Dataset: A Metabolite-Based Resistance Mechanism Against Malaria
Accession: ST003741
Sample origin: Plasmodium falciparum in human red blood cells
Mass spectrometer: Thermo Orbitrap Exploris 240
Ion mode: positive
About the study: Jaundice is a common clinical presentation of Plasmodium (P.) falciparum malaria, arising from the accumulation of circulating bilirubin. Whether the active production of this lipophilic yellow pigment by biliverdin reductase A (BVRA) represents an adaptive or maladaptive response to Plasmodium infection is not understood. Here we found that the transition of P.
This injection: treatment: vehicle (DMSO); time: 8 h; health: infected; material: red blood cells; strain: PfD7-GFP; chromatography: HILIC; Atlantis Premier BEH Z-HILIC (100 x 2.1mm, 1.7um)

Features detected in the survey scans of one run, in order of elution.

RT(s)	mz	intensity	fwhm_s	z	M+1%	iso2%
477	616.1753	1.3e5	32	-	-	-
478	258.8989	8.7e4	23	-	-	-
478	264.8440	6.8e4	20	-	-	-
481	118.0860	5.0e5	10	-	-	-
481	242.1576	8.1e4	30	-	-	-
482	230.0785	1.2e5	7	-	-	-
484	113.1071	3.5e5	41	-	-	-
484	494.8106	1.2e5	7	-	-	-
485	143.1540	9.1e4	31	-	-	-
488	239.1485	2.0e5	30	-	-	-
488	440.2496	1.5e5	24	-	-	-
488	305.1476	5.7e5	22	1	12	40
488	259.2376	3.1e5	7	1	16	-
489	289.2481	1.9e5	7	1	17	-
489	117.1384	8.4e4	30	-	-	-
490	260.1059	6.6e4	11	-	-	-
491	263.0822	6.8e4	10	-	-	-
493	72.0806	2.5e5	37	-	-	-
494	184.9852	3.1e5	29	-	-	-
494	186.9806	1.3e5	29	-	-	-
495	185.9830	1.2e5	27	-	-	-
495	256.1751	7.4e4	31	-	-	-
496	118.0860	4.7e5	8	-	-	-
496	75.0996	3.3e5	31	-	-	-
496	115.1227	3.1e5	30	-	-	-
496	184.1805	1.5e5	30	-	-	-
496	97.0758	6.4e4	31	-	-	-
497	130.1588	2.4e5	31	-	-	-
497	64.0156	2.0e5	30	-	-	-
497	195.1225	1.9e5	28	-	-	-
497	182.1648	1.4e5	30	1	11	-
497	100.1118	1.2e5	32	-	-	-
497	96.9215	1.1e5	5	-	-	-
497	310.1392	1.1e5	12	-	-	-
497	114.0911	1.0e5	31	-	-	-
497	90.0911	9.3e4	40	-	-	-
497	375.3211	9.1e4	4	-	-	-
497	217.1042	8.3e4	17	-	-	-
497	172.1329	7.0e4	40	-	-	-
498	187.1074	5.4e5	15	1	9	-
498	261.1441	2.0e5	12	1	10	-
498	261.1305	9.3e4	4	-	-	-
498	262.1281	9.0e4	6	-	-	-
498	300.2011	7.2e4	31	1	17	34
499	160.0965	9.2e4	12	-	-	-
500	552.0591	1.3e5	5	-	-	-
500	553.0576	1.2e5	5	-	-	-
500	554.0561	8.3e4	5	1	58	43
500	551.0607	7.6e4	6	-	-	-
501	285.0465	3.3e5	6	-	-	-
501	338.0496	2.4e5	6	-	-	-
501	283.0494	2.1e5	6	-	-	-
501	287.0435	2.0e5	6	-	-	-
501	340.0466	2.0e5	6	-	-	-
501	177.0431	1.9e5	6	-	-	-
501	179.0402	1.8e5	6	-	-	-
501	707.0743	1.6e5	6	-	-	-
501	336.0526	1.1e5	6	-	-	-
501	721.0535	8.6e4	6	-	-	-
501	342.0437	7.7e4	6	-	-	-
501	71.0369	6.4e4	6	-	-	-
503	290.0019	1.1e5	4	-	-	-
503	343.0049	8.0e4	4	-	-	-
503	93.0188	7.1e4	4	-	-	-
503	345.0021	6.8e4	4	-	-	-
503	288.0048	6.5e4	4	-	-	-
504	82.9446	6.1e5	3	-	-	-
504	718.0209	2.9e5	5	-	-	-
504	716.0240	2.5e5	5	-	-	-
504	720.0180	2.3e5	5	-	-	-
504	722.9760	1.4e5	4	-	-	-
504	714.0270	1.2e5	4	-	-	-
504	720.9793	1.2e5	4	-	-	-
504	722.0150	1.2e5	4	-	-	-
504	724.9732	1.2e5	4	-	-	-
504	115.0007	8.3e4	4	-	-	-
504	291.9990	7.3e4	4	-	-	-
504	726.9702	6.9e4	4	-	-	-
504	718.9822	6.8e4	4	-	-	-
505	737.8424	1.4e5	4	-	-	-
505	740.8006	1.2e5	3	-	-	-
506	138.9062	4.8e5	5	-	-	-
506	256.8203	4.4e5	5	-	-	-
506	254.8233	3.4e5	5	-	-	-
506	140.9032	2.4e5	4	-	-	-
506	752.7084	2.2e5	3	-	-	-
506	258.8173	2.2e5	5	-	-	-
506	757.6638	2.2e5	3	-	-	-
506	750.7112	2.0e5	3	-	-	-
506	755.6669	1.9e5	3	-	-	-
506	745.7561	1.9e5	3	-	-	-
506	762.6191	1.8e5	4	-	-	-
506	742.7978	1.7e5	3	-	-	-
506	767.5745	1.6e5	4	-	-	-
506	759.6610	1.6e5	3	-	-	-
506	743.7599	7.8e4	6	-	-	-
507	322.8105	5.9e5	5	-	-	-
507	104.0704	4.8e5	10	-	-	-
507	490.6514	4.2e5	4	-	-	-
507	488.6544	4.1e5	4	-	-	-
507	434.6899	3.6e5	4	-	-	-
507	440.7246	3.6e5	3	-	-	-
507	148.9349	3.3e5	3	-	-	-
507	372.7373	3.2e5	5	-	-	-
507	442.7217	3.0e5	4	-	-	-
507	428.6988	3.0e5	4	-	-	-
507	200.8588	2.8e5	5	-	-	-
507	374.7343	2.8e5	5	-	-	-
507	318.7729	2.8e5	4	-	-	-
507	492.6484	2.7e5	4	-	-	-
507	384.7632	2.5e5	3	-	-	-
507	782.4407	2.2e5	3	-	-	-
507	772.5300	1.8e5	3	-	-	-
507	777.4854	1.8e5	3	-	-	-
507	784.4377	1.7e5	3	-	-	-
507	370.7402	1.6e5	4	-	-	-
507	780.4438	1.5e5	3	-	-	-
507	770.5332	1.4e5	3	-	-	-
507	486.6573	1.3e5	4	-	-	-
507	376.7314	1.3e5	3	-	-	-
507	436.6870	1.2e5	4	-	-	-
507	775.4882	1.2e5	3	-	-	-
508	390.7978	5.6e5	4	-	-	-
508	460.7823	5.1e5	4	-	-	-
508	458.7851	4.1e5	5	-	-	-
508	450.7534	3.7e5	4	-	-	-
508	382.7662	3.5e5	4	-	-	-
508	518.7407	3.4e5	4	-	-	-
508	326.8046	3.2e5	5	-	-	-
508	394.7920	3.1e5	4	-	-	-
508	586.7279	2.7e5	4	-	-	-
508	336.8334	2.5e5	5	-	-	-
508	462.7792	2.5e5	5	-	-	-
508	264.8520	2.3e5	5	-	-	-
508	448.7563	2.3e5	4	-	-	-
508	210.8876	2.3e5	5	-	-	-
508	452.7505	2.2e5	4	-	-	-
508	266.8491	2.0e5	5	-	-	-
508	516.7436	1.9e5	4	-	-	-
508	588.7248	1.9e5	4	-	-	-
508	380.7691	1.9e5	3	-	-	-
508	510.7087	1.8e5	4	-	-	-
508	576.6991	1.8e5	4	-	-	-
508	584.7311	1.6e5	3	-	-	-
508	644.6864	1.6e5	3	-	-	-
508	652.7182	1.3e5	4	-	-	-
508	278.8750	1.0e5	6	-	-	-
508	268.8462	8.3e4	4	-	-	-
508	328.8018	8.0e4	4	-	-	-
509	536.8012	6.0e5	5	-	-	-
509	276.8779	5.9e5	5	-	-	-
509	528.7694	4.8e5	4	-	-	-
509	604.7884	4.1e5	5	-	-	-
509	606.7854	4.0e5	5	-	-	-
509	672.7758	3.6e5	4	-	-	-
509	105.0421	3.6e5	9	-	-	-
509	526.7725	3.4e5	4	-	-	-
509	596.7566	3.2e5	4	-	-	-
509	664.7439	2.8e5	5	-	-	-
509	404.8207	2.7e5	4	-	-	-
509	594.7598	2.4e5	4	-	-	-
509	530.7663	2.1e5	4	-	-	-
509	662.7472	2.0e5	4	-	-	-
509	414.8495	2.0e5	6	-	-	-
509	540.7950	2.0e5	5	-	-	-
509	472.8078	1.9e5	5	-	-	-
509	150.9320	1.8e5	7	-	-	-
509	346.8623	1.8e5	5	-	-	-
509	654.7152	1.7e5	4	-	-	-
509	730.7344	1.4e5	4	-	-	-
509	598.7538	1.4e5	4	-	-	-
509	608.7826	1.4e5	4	-	-	-
509	732.7314	1.3e5	5	-	-	-
509	121.9742	1.3e5	6	-	-	-
509	722.7024	1.3e5	5	-	-	-
509	666.7409	1.2e5	4	-	-	-
509	798.7213	1.1e5	4	-	-	-
510	674.7726	3.5e5	4	-	-	-
510	740.7629	2.5e5	5	-	-	-
510	742.7600	1.9e5	5	-	-	-
510	482.8365	1.4e5	5	-	-	-
510	810.7473	1.3e5	5	-	-	-
510	808.7499	1.2e5	6	-	-	-
510	800.7185	1.1e5	4	-	-	-
510	550.8236	1.0e5	5	-	-	-
510	676.7692	1.0e5	4	-	-	-
510	65.0127	7.4e4	10	-	-	-
510	82.0261	6.7e4	7	-	-	-
511	682.8045	5.4e5	6	1	12	61
511	750.7916	3.9e5	7	-	-	-
511	91.9798	2.7e5	8	-	-	-
511	752.7889	2.6e5	6	-	-	-
511	818.7792	2.4e5	6	1	39	61
511	90.9783	1.9e5	7	-	-	-
511	135.0026	1.4e5	7	-	-	-
511	886.7668	1.2e5	7	1	48	78
511	892.7786	8.8e4	6	-	-	-
511	744.7578	6.9e4	5	-	-	-
511	618.8115	6.5e4	6	-	-	-
512	132.0030	1.7e5	7	-	-	-
512	305.1564	1.2e5	14	-	-	-
512	270.9774	9.5e4	7	-	-	-
512	794.8142	9.0e4	6	-	-	-
512	857.7872	8.4e4	4	1	74	-
512	166.0859	8.3e4	7	-	-	-
512	443.3334	6.9e4	11	-	-	-
512	828.8078	3.5e5	7	1	27	32
512	896.7948	1.7e5	7	1	31	-
512	862.8012	1.0e5	5	-	-	-
512	62.9879	8.5e4	7	-	-	-
513	838.8363	4.3e5	7	1	14	-
513	833.8223	1.2e5	6	1	51	-
513	867.8156	1.1e5	7	-	-	-
514	799.8285	8.4e4	7	1	48	-
514	731.8414	7.5e4	5	1	40	-
514	804.8427	6.8e4	6	-	-	-
515	320.1324	1.2e5	6	-	-	-
515	331.2086	7.2e4	10	-	-	-
516	217.1042	3.3e5	18	1	8	-
516	261.1304	3.3e5	16	-	-	-
516	173.0781	1.9e5	12	-	-	-
516	215.1249	6.9e4	14	-	-	-
516	341.2656	6.4e4	18	-	-	-
518	250.0407	1.8e5	6	1	8	29
518	349.8913	1.1e5	13	-	-	-
518	446.8869	1.1e5	8	-	-	-
518	417.8786	9.8e4	7	-	-	-
518	273.1668	7.0e4	27	-	-	-
518	514.8740	6.9e4	9	-	-	-
518	456.8377	6.5e4	7	-	-	-
519	146.1649	4.2e5	26	1	9	-
519	194.1172	3.0e5	61	-	-	-
519	144.1016	2.4e5	7	-	-	-
519	378.8996	1.1e5	12	-	-	-
519	320.8631	8.6e4	9	-	-	-
519	241.1543	8.1e4	43	1	18	-
519	388.8504	7.5e4	7	-	-	-
520	132.1016	4.7e5	19	-	-	-
520	117.1384	8.9e4	25	-	-	-
520	306.8942	7.3e4	19	-	-	-
521	242.9250	2.5e5	20	-	-	-
521	143.1540	1.0e5	59	1	11	-
521	252.8759	7.1e4	11	-	-	-
521	310.9123	7.1e4	20	-	-	-
522	305.1476	2.1e5	11	1	13	37
522	232.8962	9.8e4	16	-	-	-
524	100.1118	1.3e5	64	-	-	-
524	112.0948	7.4e4	61	-	-	-
525	261.1440	5.9e5	6	1	11	-
525	115.1227	3.4e5	16	-	-	-
525	162.9067	1.0e5	16	-	-	-
527	130.1588	2.4e5	42	-	-	-
528	187.1073	3.4e5	7	1	10	-
529	118.0860	3.5e5	20	-	-	-
529	274.0852	1.2e5	11	1	14	-
530	245.1062	2.4e5	10	1	11	-
531	230.0953	1.1e5	7	1	17	-
532	132.1015	4.3e5	4	-	-	-
533	115.1227	3.2e5	22	-	-	-
533	129.1020	1.0e5	38	-	-	-
533	267.0881	7.0e4	6	-	-	-
534	203.2227	4.8e5	20	-	-	-
534	176.0291	2.0e5	10	1	5	-
534	278.1229	8.7e4	12	1	17	-
535	118.0860	3.6e5	22	-	-	-
535	86.0598	8.6e4	13	-	-	-
536	114.0911	9.8e4	60	-	-	-
536	166.0859	8.2e4	63	-	-	-
536	247.1285	7.1e4	7	-	-	-
538	406.1313	2.0e5	8	1	15	-
538	422.1052	8.7e4	10	1	17	-
538	329.0915	8.3e4	10	-	-	-
539	384.1494	8.7e4	10	-	-	-
540	247.1397	1.4e5	11	1	17	-
541	184.9852	4.7e5	23	-	-	-
541	114.0659	3.8e5	30	-	-	-
541	75.1000	3.6e5	5	-	-	-
541	133.0735	3.4e5	12	1	5	-
541	244.0277	1.0e5	13	-	-	-
541	547.2662	9.7e4	6	-	-	-
542	416.1970	5.1e5	8	1	12	-
542	176.0403	4.9e5	13	1	5	-
542	307.1096	2.9e5	9	1	8	-
542	438.1789	1.8e5	9	1	12	-
542	192.0143	1.7e5	13	-	-	-
542	616.1754	1.2e5	60	-	-	-
542	509.2467	1.2e5	10	1	16	-
542	152.0218	1.1e5	12	-	-	-
542	256.1751	8.5e4	58	-	-	-
542	264.1429	7.4e4	8	-	-	-
543	132.0740	3.4e5	6	-	-	-
543	136.0478	3.3e5	13	1	7	-
543	132.0801	2.1e5	5	-	-	-
543	94.0618	1.4e5	8	-	-	-
543	132.0726	1.3e5	13	-	-	-
544	114.0660	3.9e5	4	-	-	-
545	162.1122	8.0e4	35	-	-	-
545	134.0186	7.7e4	10	-	-	-
546	120.0653	4.0e5	4	-	-	-
546	146.1649	2.4e5	15	-	-	-
546	88.0755	2.1e5	70	-	-	-
546	94.0618	1.5e5	4	-	-	-
546	263.0822	1.3e5	16	1	10	-
546	247.1083	1.2e5	15	-	-	-
548	113.1071	3.4e5	22	-	-	-
550	122.0809	9.2e4	9	-	-	-
551	129.0656	2.6e5	7	-	-	-
551	157.1332	6.5e4	61	-	-	-
552	126.0217	1.2e5	9	-	-	-
553	74.0600	2.1e5	19	-	-	-
553	124.0787	2.0e5	9	-	-	-
553	102.0547	8.7e4	10	-	-	-
553	217.1291	6.8e4	11	-	-	-
554	90.0547	3.5e5	26	-	-	-
554	118.0860	3.4e5	5	-	-	-
554	164.0291	2.3e5	12	1	7	-
554	102.1275	1.9e5	55	-	-	-
554	180.0030	1.2e5	11	-	-	-
555	115.1227	3.1e5	4	-	-	-
555	184.1805	1.8e5	60	-	-	-
556	217.1179	2.7e5	13	1	9	-
560	115.1227	3.3e5	13	-	-	-
562	114.0659	3.7e5	9	-	-	-
562	130.1588	2.3e5	24	-	-	-
562	182.1648	1.6e5	63	-	-	-
564	118.0860	3.3e5	6	-	-	-
565	113.1071	3.5e5	17	1	8	-
565	385.1282	1.0e5	8	1	15	-
566	240.1802	9.3e4	51	1	10	-
566	375.3211	7.1e4	30	-	-	-
568	166.0529	1.0e5	4	-	-	-
568	74.0979	6.4e4	7	-	-	-
569	184.9852	5.5e5	46	-	-	-
571	116.1067	8.4e4	58	-	-	-
572	114.0659	3.8e5	5	-	-	-
572	327.1293	1.6e5	9	-	-	-
573	283.0693	5.8e5	7	1	10	-
573	166.0529	3.6e5	4	-	-	-
573	299.0432	3.2e5	8	-	-	-
573	146.1649	1.4e5	8	-	-	-
573	90.0911	8.8e4	65	-	-	-
573	360.0041	8.3e4	6	-	-	-
573	384.3578	7.4e4	10	-	-	-
573	555.1051	1.4e5	6	-	-	-
573	317.0069	1.2e5	6	-	-	-
573	298.1538	1.2e5	5	-	-	-
573	203.2226	1.0e5	7	-	-	-
573	543.1494	9.4e4	6	-	-	-
573	284.2063	9.4e4	53	-	-	-
573	300.2011	9.3e4	59	-	-	-
574	521.1675	4.5e5	6	1	23	-
574	759.2658	3.9e5	6	1	26	-
574	285.1386	1.9e5	7	-	-	-
574	537.1413	1.8e5	5	-	-	-
574	793.2033	1.3e5	5	-	-	-
574	185.9830	1.2e5	58	-	-	-
574	225.1264	8.9e4	48	-	-	-
574	781.2477	6.6e4	5	-	-	-
575	166.0529	6.1e5	7	1	10	-
575	172.0667	4.4e5	7	-	-	-
575	186.9806	2.7e5	58	-	-	-
575	88.0754	2.6e5	85	-	-	-
575	748.2745	2.2e5	6	1	52	-
575	629.2254	1.7e5	4	-	-	-
575	775.2388	1.2e5	5	-	-	-
575	125.9860	8.0e4	10	-	-	-
576	618.2347	5.3e5	6	-	-	-
576	114.0659	4.7e5	76	-	-	-
576	756.2587	1.7e5	5	-	-	-
576	619.7341	1.3e5	5	-	-	-
576	552.0969	1.0e5	4	-	-	-
577	410.1650	4.0e5	9	-	-	-
577	81.9209	3.2e5	7	-	-	-
577	537.1150	2.9e5	7	-	-	-
577	187.1260	8.2e4	5	-	-	-
578	745.2707	5.1e5	7	2	71	-
578	864.3194	3.9e5	5	2	53	-
578	302.1140	1.7e5	11	-	-	-
578	865.8207	1.4e5	6	-	-	-
579	503.2001	3.8e5	13	-	-	-
579	734.7785	2.9e5	12	-	-	-
579	865.3193	2.8e5	13	-	-	-
579	243.1050	2.6e5	10	-	-	-
579	759.3390	2.3e5	11	-	-	-
579	618.7356	1.8e5	16	-	-	-
579	532.1108	1.8e5	13	-	-	-
579	86.0962	1.8e5	69	-	-	-
579	522.2616	1.6e5	16	-	-	-
579	523.0977	1.2e5	7	-	-	-
579	856.8341	1.0e5	6	-	-	-
579	761.3623	9.4e4	5	-	-	-
580	774.2192	3.5e5	12	-	-	-
580	119.3015	2.3e5	8	-	-	-
580	268.1036	1.7e5	69	-	-	-
580	855.3282	1.4e5	5	-	-	-
581	521.2410	2.1e5	16	-	-	-
581	79.5899	1.6e5	8	-	-	-
582	99.0909	3.9e5	9	-	-	-
582	481.1951	2.5e5	9	-	-	-
582	241.0931	2.3e5	9	-	-	-
